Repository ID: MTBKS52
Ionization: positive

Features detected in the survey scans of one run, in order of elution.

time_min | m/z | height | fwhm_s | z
5.31 | 1017.219 | 1.4e1 | 2 | -
5.32 | 509.126 | 1.7e1 | 4 | -
5.32 | 605.073 | 1.4e1 | 5 | -
5.32 | 156.965 | 1.0e1 | 3 | -
5.33 | 214.176 | 6.7e1 | 4 | -
5.33 | 515.122 | 2.4e1 | 5 | -
5.33 | 508.106 | 2.0e1 | 5 | -
5.34 | 301.066 | 1.9e1 | 3 | -
5.34 | 393.185 | 3.8e1 | 3 | -
5.36 | 157.998 | 1.9e1 | 4 | -
5.36 | 149.128 | 1.2e1 | 4 | -
5.36 | 799.130 | 1.0e1 | 3 | -
5.37 | 815.189 | 4.1e1 | 6 | 1
5.37 | 195.136 | 2.0e1 | 3 | -
5.38 | 112.958 | 1.9e1 | 4 | -
5.40 | 112.015 | 2.4e1 | 17 | -
5.40 | 115.965 | 1.8e1 | 11 | -
5.40 | 110.014 | 1.5e1 | 6 | -
5.41 | 186.955 | 3.9e1 | 15 | -
5.42 | 835.245 | 2.1e1 | 3 | -
5.44 | 130.965 | 5.7e1 | 43 | -
5.45 | 520.205 | 1.1e1 | 5 | -
5.46 | 128.950 | 6.2e1 | 42 | -
5.46 | 112.954 | 1.7e1 | 4 | -
5.47 | 113.962 | 5.8e1 | 28 | -
5.48 | 659.188 | 3.2e1 | 5 | -
5.48 | 171.994 | 9.2e0 | 4 | -
5.49 | 156.967 | 1.3e1 | 3 | -
5.51 | 169.982 | 1.3e1 | 5 | -
5.51 | 111.981 | 2.1e1 | 7 | -
5.51 | 100.506 | 1.0e1 | 5 | -
5.52 | 745.189 | 5.7e1 | 3 | -
5.53 | 771.199 | 7.0e1 | 6 | -
5.53 | 759.200 | 6.2e1 | 4 | -
5.53 | 963.270 | 1.8e1 | 4 | -
5.54 | 754.240 | 6.6e1 | 2 | 1
5.54 | 761.207 | 2.1e1 | 6 | -
5.54 | 514.142 | 1.2e1 | 3 | -
5.55 | 772.190 | 3.4e1 | 5 | -
5.56 | 835.264 | 2.2e1 | 4 | -
5.56 | 154.984 | 1.0e1 | 5 | -
5.56 | 736.219 | 1.5e1 | 4 | -
5.56 | 143.954 | 1.1e1 | 3 | -
5.57 | 802.219 | 4.3e1 | 3 | -
5.58 | 169.971 | 1.4e1 | 7 | -
5.62 | 110.017 | 1.8e1 | 32 | -
5.63 | 100.507 | 1.6e1 | 11 | -
5.64 | 659.188 | 5.3e1 | 5 | -
5.65 | 186.959 | 4.2e1 | 7 | -
5.65 | 141.960 | 4.1e1 | 4 | -
5.66 | 660.211 | 2.0e1 | 5 | -
5.67 | 720.225 | 3.6e1 | 5 | -
5.68 | 158.003 | 1.4e1 | 4 | -
5.69 | 141.955 | 3.8e1 | 13 | -
5.69 | 115.964 | 1.6e1 | 6 | -
5.70 | 114.969 | 1.6e1 | 5 | -
5.71 | 789.126 | 1.1e1 | 4 | -
5.72 | 567.162 | 6.0e1 | 5 | -
5.73 | 579.117 | 3.7e1 | 5 | -
5.73 | 111.979 | 1.8e1 | 3 | -
5.74 | 112.016 | 1.9e1 | 7 | -
5.74 | 171.993 | 9.2e0 | 6 | -
5.77 | 285.168 | 2.0e1 | 4 | -
5.78 | 102.017 | 1.2e1 | 3 | -
5.79 | 331.079 | 3.4e1 | 4 | -
5.79 | 241.876 | 1.1e1 | 3 | -
5.81 | 158.007 | 1.2e1 | 4 | -
5.83 | 219.107 | 1.5e1 | 4 | -
5.85 | 227.016 | 2.3e1 | 6 | -
5.86 | 141.958 | 4.3e1 | 7 | -
5.88 | 112.957 | 1.6e1 | 8 | -
5.88 | 149.953 | 1.1e1 | 5 | -
5.89 | 115.961 | 1.8e1 | 6 | -
5.90 | 401.129 | 1.1e1 | 3 | -
5.90 | 169.969 | 1.0e1 | 6 | -
5.92 | 139.036 | 4.3e1 | 3 | -
5.92 | 121.026 | 2.5e1 | 4 | -
5.92 | 1544.421 | 2.0e1 | 4 | -
5.92 | 775.168 | 1.9e1 | 5 | -
5.93 | 110.012 | 1.9e1 | 5 | -
5.94 | 341.137 | 2.2e1 | 4 | -
5.94 | 157.997 | 1.8e1 | 8 | -
5.94 | 527.158 | 1.4e1 | 6 | -
5.96 | 100.504 | 1.6e1 | 6 | -
5.97 | 687.183 | 2.0e1 | 4 | -
5.99 | 1048.172 | 1.3e1 | 4 | -
5.99 | 156.964 | 1.1e1 | 5 | -
6.00 | 145.925 | 1.8e1 | 4 | -
6.00 | 114.971 | 1.0e1 | 6 | -
6.00 | 110.016 | 1.8e1 | 9 | -
6.01 | 186.956 | 4.7e1 | 14 | -
6.01 | 141.956 | 3.5e1 | 11 | -
6.01 | 115.965 | 1.9e1 | 12 | -
6.01 | 114.977 | 9.1e0 | 7 | -
6.02 | 143.960 | 1.0e1 | 5 | -
6.03 | 112.014 | 3.1e1 | 19 | -
6.04 | 469.100 | 2.3e1 | 4 | -
6.07 | 659.190 | 6.0e1 | 6 | -
6.07 | 775.203 | 4.5e1 | 6 | 1
6.07 | 112.958 | 1.7e1 | 6 | -
6.08 | 156.968 | 1.3e1 | 5 | -
6.09 | 331.076 | 2.3e1 | 4 | -
6.10 | 671.178 | 3.7e1 | 6 | -
6.10 | 672.201 | 1.9e1 | 6 | -
6.11 | 171.992 | 1.3e1 | 7 | -
6.11 | 114.972 | 1.2e1 | 3 | -
6.11 | 793.223 | 1.1e1 | 3 | -
6.11 | 690.200 | 6.1e1 | 6 | -
6.11 | 629.126 | 3.2e1 | 3 | -
6.11 | 393.084 | 1.8e1 | 3 | -
6.11 | 169.969 | 1.5e1 | 5 | -
6.11 | 159.961 | 1.2e1 | 4 | -
6.12 | 761.183 | 1.3e1 | 3 | -
6.14 | 186.955 | 4.6e1 | 7 | -
6.15 | 671.197 | 3.0e1 | 5 | -
6.15 | 182.966 | 9.4e0 | 7 | -
6.16 | 141.960 | 4.4e1 | 5 | -
6.16 | 100.504 | 1.4e1 | 7 | -
6.17 | 110.016 | 1.9e1 | 6 | -
6.17 | 157.998 | 1.8e1 | 4 | -
6.18 | 128.950 | 6.0e1 | 37 | -
6.21 | 186.950 | 4.3e1 | 3 | -
6.21 | 139.990 | 1.1e1 | 5 | -
6.22 | 113.963 | 6.8e1 | 110 | -
6.22 | 169.973 | 1.5e1 | 15 | -
6.22 | 149.949 | 1.0e1 | 10 | -
6.22 | 558.159 | 1.8e1 | 4 | -
6.22 | 143.960 | 1.1e1 | 11 | -
6.23 | 182.983 | 9.3e0 | 3 | -
6.24 | 186.957 | 5.0e1 | 10 | -
6.24 | 659.185 | 1.9e1 | 5 | -
6.24 | 142.967 | 1.1e1 | 7 | -
6.25 | 169.976 | 2.0e1 | 4 | -
6.25 | 157.998 | 1.4e1 | 4 | -
6.26 | 171.987 | 9.2e0 | 4 | -
6.27 | 241.882 | 1.5e1 | 6 | -
6.27 | 510.150 | 1.0e1 | 4 | -
6.28 | 145.927 | 1.8e1 | 3 | -
6.28 | 159.963 | 1.5e1 | 6 | -
6.31 | 179.142 | 2.4e1 | 5 | -
6.32 | 430.128 | 4.6e1 | 6 | -
6.32 | 110.018 | 1.6e1 | 8 | -
6.33 | 100.508 | 1.4e1 | 5 | -
6.33 | 117.939 | 9.7e0 | 9 | -
6.34 | 111.982 | 2.3e1 | 24 | -
6.34 | 115.962 | 1.9e1 | 5 | -
6.35 | 478.141 | 1.2e1 | 5 | -
6.36 | 442.255 | 1.1e1 | 4 | -
6.37 | 669.154 | 2.4e1 | 4 | -
6.38 | 111.516 | 1.1e1 | 9 | -
6.38 | 873.158 | 6.3e1 | 5 | -
6.38 | 764.239 | 2.6e1 | 6 | -
6.39 | 798.268 | 2.4e1 | 4 | -
6.39 | 779.236 | 2.3e1 | 3 | -
6.39 | 803.195 | 2.2e1 | 5 | -
6.40 | 112.015 | 2.8e1 | 20 | -
6.40 | 810.264 | 1.5e1 | 4 | -
6.41 | 556.149 | 2.8e1 | 6 | -
6.41 | 177.049 | 2.7e1 | 3 | -
6.43 | 874.165 | 2.9e1 | 5 | -
6.45 | 158.002 | 1.1e1 | 5 | -
6.47 | 157.997 | 1.5e1 | 4 | -
6.47 | 303.888 | 1.0e1 | 5 | -
6.48 | 145.931 | 2.2e1 | 4 | -
6.48 | 729.192 | 2.1e1 | 4 | -
6.49 | 171.994 | 1.4e1 | 5 | -
6.49 | 111.980 | 2.0e1 | 8 | -
6.51 | 111.984 | 2.8e1 | 6 | -
6.51 | 258.888 | 1.4e1 | 4 | -
6.51 | 241.885 | 1.3e1 | 7 | -
6.51 | 182.975 | 1.3e1 | 5 | -
6.51 | 111.522 | 1.1e1 | 6 | -
6.51 | 149.949 | 1.1e1 | 2 | -
6.54 | 169.977 | 1.8e1 | 9 | -
6.54 | 154.993 | 1.6e1 | 4 | -
6.55 | 110.014 | 2.1e1 | 13 | -
6.55 | 112.958 | 1.9e1 | 16 | -
6.55 | 699.163 | 1.0e1 | 3 | -
6.58 | 154.987 | 1.5e1 | 4 | -
6.59 | 130.006 | 1.0e1 | 3 | -
6.60 | 141.957 | 4.7e1 | 36 | -
6.60 | 159.968 | 1.1e1 | 2 | -
6.61 | 114.968 | 1.5e1 | 7 | -
6.61 | 258.880 | 1.0e1 | 3 | -
6.62 | 115.961 | 1.9e1 | 13 | -
6.62 | 111.517 | 1.0e1 | 8 | -
6.63 | 117.931 | 9.1e0 | 7 | -
6.65 | 110.016 | 2.0e1 | 16 | -
6.66 | 100.507 | 2.3e1 | 9 | -
6.66 | 145.932 | 2.1e1 | 6 | -
6.66 | 139.986 | 1.8e1 | 15 | -
6.66 | 115.965 | 2.1e1 | 5 | -
6.69 | 112.013 | 2.9e1 | 10 | -
6.75 | 100.504 | 1.8e1 | 9 | -
6.76 | 143.954 | 1.3e1 | 3 | -
6.77 | 141.963 | 4.3e1 | 2 | -
6.78 | 112.016 | 3.3e1 | 13 | -
6.78 | 114.967 | 2.1e1 | 4 | -
6.79 | 169.976 | 1.6e1 | 8 | -
6.81 | 158.004 | 1.7e1 | 6 | -
6.82 | 113.012 | 9.1e0 | 3 | -
6.83 | 100.508 | 1.9e1 | 17 | -
6.83 | 112.954 | 1.3e1 | 5 | -
6.86 | 143.964 | 1.1e1 | 5 | -
6.87 | 139.986 | 1.7e1 | 5 | -
6.87 | 154.988 | 1.4e1 | 9 | -
6.88 | 111.983 | 3.0e1 | 9 | -
6.88 | 128.948 | 6.1e1 | 7 | -
6.88 | 111.520 | 1.1e1 | 6 | -
6.93 | 115.967 | 2.2e1 | 6 | -
6.93 | 157.999 | 1.6e1 | 4 | -
6.94 | 141.960 | 4.1e1 | 5 | -
6.95 | 112.013 | 3.6e1 | 12 | -
6.95 | 169.974 | 2.1e1 | 10 | -
6.97 | 145.924 | 1.8e1 | 8 | -
6.97 | 182.983 | 1.4e1 | 4 | -
6.98 | 557.159 | 3.2e1 | 7 | -
6.99 | 141.956 | 4.0e1 | 4 | -
7.01 | 110.017 | 2.4e1 | 29 | -
7.02 | 186.956 | 5.4e1 | 21 | -
7.03 | 112.953 | 1.9e1 | 6 | -
7.04 | 333.081 | 2.5e1 | 6 | -
7.07 | 130.965 | 6.7e1 | 81 | -
7.07 | 111.516 | 1.2e1 | 3 | -
7.07 | 426.010 | 1.0e1 | 4 | -
7.08 | 528.145 | 6.0e1 | 4 | -
7.09 | 115.966 | 1.9e1 | 3 | -
7.09 | 549.138 | 1.9e1 | 4 | -
7.12 | 171.988 | 1.6e1 | 9 | -
7.13 | 294.209 | 6.8e1 | 8 | -
7.14 | 365.139 | 5.9e1 | 4 | -
7.14 | 360.268 | 5.5e1 | 4 | -
7.14 | 505.344 | 3.3e1 | 4 | -
7.14 | 708.371 | 1.9e1 | 4 | -
7.14 | 361.279 | 1.5e1 | 4 | -
7.14 | 363.168 | 9.9e0 | 3 | -
7.15 | 257.186 | 3.9e1 | 3 | -
7.15 | 367.178 | 3.8e1 | 6 | -
7.15 | 267.064 | 3.6e1 | 8 | -
7.15 | 169.976 | 1.6e1 | 4 | -
7.15 | 133.097 | 1.6e1 | 6 | -
7.15 | 594.271 | 1.3e1 | 6 | -
7.15 | 149.132 | 5.5e1 | 8 | -
7.15 | 159.113 | 2.9e1 | 6 | -
7.15 | 135.113 | 1.6e1 | 5 | -
7.15 | 366.133 | 1.4e1 | 4 | -
7.16 | 112.017 | 2.0e1 | 4 | -
7.16 | 163.039 | 1.5e1 | 4 | -
7.18 | 360.275 | 4.9e1 | 6 | -
7.18 | 732.363 | 1.0e1 | 4 | -
7.20 | 149.128 | 3.0e1 | 5 | -
7.20 | 497.131 | 3.0e1 | 3 | -
7.20 | 424.150 | 1.6e1 | 4 | -
7.20 | 145.929 | 1.5e1 | 4 | -
7.20 | 114.971 | 1.1e1 | 3 | -
7.21 | 277.199 | 1.0e1 | 3 | -
7.22 | 112.013 | 3.2e1 | 6 | -
7.26 | 169.972 | 1.6e1 | 7 | -
7.27 | 114.967 | 1.9e1 | 11 | -
7.27 | 139.990 | 1.7e1 | 5 | -
7.28 | 171.991 | 1.3e1 | 5 | -
7.29 | 549.124 | 1.0e1 | 4 | -
7.30 | 142.970 | 1.1e1 | 5 | -
7.31 | 149.947 | 1.2e1 | 4 | -
7.31 | 113.962 | 6.8e1 | 85 | -
7.31 | 115.962 | 1.7e1 | 18 | -
7.33 | 159.966 | 1.5e1 | 9 | -
7.34 | 184.974 | 1.5e1 | 6 | -
7.35 | 111.518 | 1.3e1 | 6 | -
7.37 | 117.933 | 9.2e0 | 7 | -
7.38 | 141.961 | 4.6e1 | 7 | -
7.38 | 112.517 | 1.2e1 | 6 | -
7.39 | 112.960 | 2.4e1 | 6 | -
7.40 | 141.956 | 4.5e1 | 8 | -
7.40 | 110.014 | 2.4e1 | 4 | -
7.40 | 159.962 | 1.7e1 | 4 | -
7.40 | 158.004 | 1.5e1 | 4 | -
7.41 | 186.957 | 5.4e1 | 7 | -
7.41 | 112.956 | 1.5e1 | 6 | -
7.45 | 130.965 | 5.6e1 | 25 | 1
7.45 | 100.507 | 2.3e1 | 27 | -
7.45 | 111.521 | 1.0e1 | 4 | -
7.47 | 157.999 | 1.9e1 | 5 | -
7.47 | 241.884 | 1.8e1 | 8 | -
7.47 | 258.880 | 1.1e1 | 3 | -
7.49 | 186.953 | 4.5e1 | 8 | -
7.49 | 323.082 | 3.3e1 | 6 | -
7.50 | 141.961 | 4.5e1 | 7 | -
7.51 | 111.983 | 2.4e1 | 7 | -
7.52 | 114.970 | 1.2e1 | 7 | -
7.53 | 112.957 | 2.1e1 | 5 | -
7.53 | 115.963 | 2.1e1 | 11 | -
7.53 | 139.984 | 1.7e1 | 11 | -
7.53 | 156.965 | 1.4e1 | 4 | -
7.53 | 241.880 | 1.6e1 | 3 | -
7.54 | 110.017 | 2.5e1 | 9 | -
7.55 | 613.286 | 2.8e1 | 6 | -
7.55 | 1097.556 | 2.1e1 | 3 | -
7.55 | 151.110 | 1.7e1 | 7 | -
7.56 | 387.165 | 7.0e1 | 9 | -
7.56 | 389.159 | 3.2e1 | 5 | -
7.56 | 121.099 | 1.4e1 | 3 | -
7.56 | 769.316 | 1.1e1 | 3 | -
7.56 | 366.989 | 1.0e1 | 4 | -
7.57 | 177.123 | 4.6e1 | 4 | -
7.57 | 267.067 | 4.3e1 | 3 | -
7.57 | 684.460 | 2.8e1 | 4 | -
7.57 | 376.304 | 2.6e1 | 6 | -
7.57 | 613.272 | 2.3e1 | 6 | -
7.57 | 1098.539 | 1.6e1 | 2 | -
7.57 | 253.075 | 1.5e1 | 4 | -
7.57 | 325.090 | 1.2e1 | 4 | -
7.58 | 213.147 | 5.2e1 | 8 | -
7.58 | 362.289 | 5.2e1 | 6 | -
7.58 | 110.014 | 2.3e1 | 4 | -
7.58 | 251.128 | 1.4e1 | 4 | -
7.59 | 133.098 | 2.3e1 | 3 | -
7.59 | 401.212 | 1.0e1 | 5 | -
7.59 | 169.980 | 1.8e1 | 22 | -
7.60 | 323.077 | 2.4e1 | 6 | -
7.60 | 147.118 | 2.4e1 | 4 | -
7.60 | 386.158 | 1.9e1 | 4 | -
7.61 | 165.127 | 2.4e1 | 4 | -
7.62 | 367.148 | 2.5e1 | 5 | -
7.62 | 309.160 | 2.0e1 | 4 | -
7.63 | 140.996 | 1.2e1 | 4 | -
7.64 | 186.957 | 4.6e1 | 6 | -
7.64 | 716.393 | 3.8e1 | 4 | -
7.64 | 117.959 | 9.2e0 | 3 | -
7.65 | 355.223 | 1.5e1 | 3 | -
7.66 | 237.144 | 5.3e1 | 3 | -
7.66 | 601.323 | 5.1e1 | 3 | 1
7.66 | 135.114 | 2.9e1 | 11 | -
7.66 | 133.100 | 2.9e1 | 6 | -
7.66 | 105.069 | 1.4e1 | 3 | -
7.66 | 121.101 | 1.4e1 | 6 | -
7.67 | 119.082 | 2.5e1 | 8 | -
7.67 | 485.228 | 2.3e1 | 4 | -
7.67 | 184.978 | 1.1e1 | 6 | -
7.68 | 227.123 | 6.4e1 | 6 | -
7.68 | 271.083 | 6.0e1 | 9 | -
7.68 | 154.989 | 1.4e1 | 8 | -
7.69 | 162.136 | 3.1e1 | 4 | -
7.69 | 137.131 | 2.2e1 | 7 | -
7.69 | 167.139 | 1.3e1 | 4 | -
7.69 | 114.968 | 1.1e1 | 6 | -
7.70 | 107.084 | 1.0e1 | 6 | -
7.74 | 239.068 | 1.3e1 | 4 | -
7.75 | 159.960 | 1.6e1 | 5 | -
7.76 | 143.952 | 9.6e0 | 13 | -
7.78 | 145.930 | 1.9e1 | 10 | -
7.79 | 237.145 | 2.3e1 | 3 | -
7.81 | 169.976 | 1.6e1 | 3 | -
7.83 | 110.016 | 2.2e1 | 11 | -
7.84 | 115.966 | 2.2e1 | 12 | -
7.86 | 112.015 | 3.7e1 | 12 | -
7.86 | 112.958 | 1.7e1 | 8 | -
7.87 | 113.017 | 9.1e0 | 4 | -
7.89 | 186.957 | 6.0e1 | 10 | -
7.89 | 524.257 | 1.3e1 | 7 | -
7.92 | 117.938 | 1.5e1 | 4 | -
7.92 | 141.959 | 4.7e1 | 38 | -
7.95 | 141.956 | 4.1e1 | 4 | -
7.96 | 130.966 | 6.7e1 | 12 | 1
7.96 | 111.983 | 2.6e1 | 4 | -
7.97 | 137.979 | 1.0e1 | 5 | -
7.97 | 182.972 | 1.7e1 | 4 | -
7.98 | 156.964 | 1.3e1 | 5 | -
7.99 | 303.884 | 1.2e1 | 7 | -
8.03 | 111.517 | 1.7e1 | 10 | -
8.05 | 111.980 | 2.4e1 | 5 | -
8.05 | 169.978 | 2.2e1 | 4 | -
8.05 | 159.967 | 1.5e1 | 4 | -
8.05 | 184.969 | 1.1e1 | 5 | -
8.08 | 303.885 | 1.6e1 | 3 | -
8.10 | 111.985 | 2.7e1 | 5 | -
8.10 | 158.004 | 1.6e1 | 6 | -
8.12 | 169.974 | 2.1e1 | 8 | -
8.12 | 113.011 | 1.0e1 | 7 | -
8.14 | 111.521 | 1.4e1 | 7 | -
8.17 | 114.969 | 1.4e1 | 5 | -
8.17 | 157.083 | 1.2e1 | 4 | -
8.18 | 143.959 | 1.6e1 | 6 | -
8.20 | 258.884 | 1.7e1 | 4 | -
8.21 | 157.997 | 1.5e1 | 6 | -
8.21 | 117.929 | 1.0e1 | 5 | -
8.22 | 145.929 | 1.5e1 | 4 | -
8.22 | 100.012 | 1.0e1 | 4 | -
8.23 | 111.982 | 2.8e1 | 12 | -
8.23 | 182.975 | 1.6e1 | 4 | -
8.25 | 112.520 | 9.4e0 | 4 | -
8.27 | 186.956 | 6.2e1 | 16 | -
8.28 | 141.956 | 5.2e1 | 6 | -
8.28 | 169.976 | 2.2e1 | 8 | -
8.30 | 184.979 | 1.3e1 | 5 | -
8.30 | 156.962 | 1.0e1 | 4 | -
8.30 | 154.989 | 1.6e1 | 6 | -
8.33 | 228.190 | 1.9e1 | 6 | -
8.34 | 158.001 | 1.9e1 | 6 | -
8.35 | 139.983 | 2.0e1 | 7 | -
